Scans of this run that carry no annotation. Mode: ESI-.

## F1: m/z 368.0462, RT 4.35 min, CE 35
(59.065) 61
(61.988) 77
(76.875) 64
(115.069) 61
(151.026) 999
(154.910) 61
(283.037) 74
(283.068) 587

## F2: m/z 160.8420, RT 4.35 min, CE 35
(65.969) 259
(72.917) 284
(79.951) 265
(104.986) 357
(109.027) 293
(115.841) 254
(158.115) 330
(160.842) 999

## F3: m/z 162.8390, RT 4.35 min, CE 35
(52.069) 223
(54.561) 284
(90.565) 275
(118.992) 442
(122.553) 264
(160.282) 290
(162.839) 999

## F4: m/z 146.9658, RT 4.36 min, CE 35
(61.988) 999

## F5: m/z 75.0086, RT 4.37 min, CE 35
(63.798) 159
(75.008) 999

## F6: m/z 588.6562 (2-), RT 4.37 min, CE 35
(51.886) 65
(55.998) 60
(69.735) 61
(78.959) 394
(96.969) 71
(98.969) 64
(125.271) 73
(158.925) 225
(183.380) 69
(272.957) 146
(305.018) 97
(384.984) 123
(389.004) 79
(402.995) 271
(413.390) 67
(428.179) 104
(588.655) 999
(617.237) 74
(774.312) 137
(1168.575) 71

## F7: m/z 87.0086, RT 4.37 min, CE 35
(50.839) 942
(57.914) 863
(58.349) 854
(62.105) 863
(66.121) 999
(78.886) 931

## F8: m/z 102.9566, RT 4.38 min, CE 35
(55.743) 929
(55.753) 999
(63.697) 833
(67.235) 839
(78.042) 856
(88.007) 911
(97.256) 819

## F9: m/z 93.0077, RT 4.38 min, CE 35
(57.119) 859
(60.448) 920
(60.996) 886
(61.635) 885
(61.830) 791
(65.235) 925
(71.559) 874
(74.170) 999
(85.479) 900

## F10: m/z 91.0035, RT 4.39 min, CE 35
(51.168) 877
(56.275) 840
(69.518) 780
(69.630) 831
(77.412) 807
(77.720) 908
(79.338) 999
(87.893) 832
(88.220) 828

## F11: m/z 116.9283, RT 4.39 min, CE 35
(73.029) 112
(80.017) 40
(99.926) 999
(116.928) 784

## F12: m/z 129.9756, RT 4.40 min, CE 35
(61.988) 999

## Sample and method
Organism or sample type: Vibrio cholerae
Acquired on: Thermo Fusion Orbitrap
Sample: strain: N16961 background; method: rp neg; material: bacterial cells; sample source: Bacterial origin; factor: mutanat
Study: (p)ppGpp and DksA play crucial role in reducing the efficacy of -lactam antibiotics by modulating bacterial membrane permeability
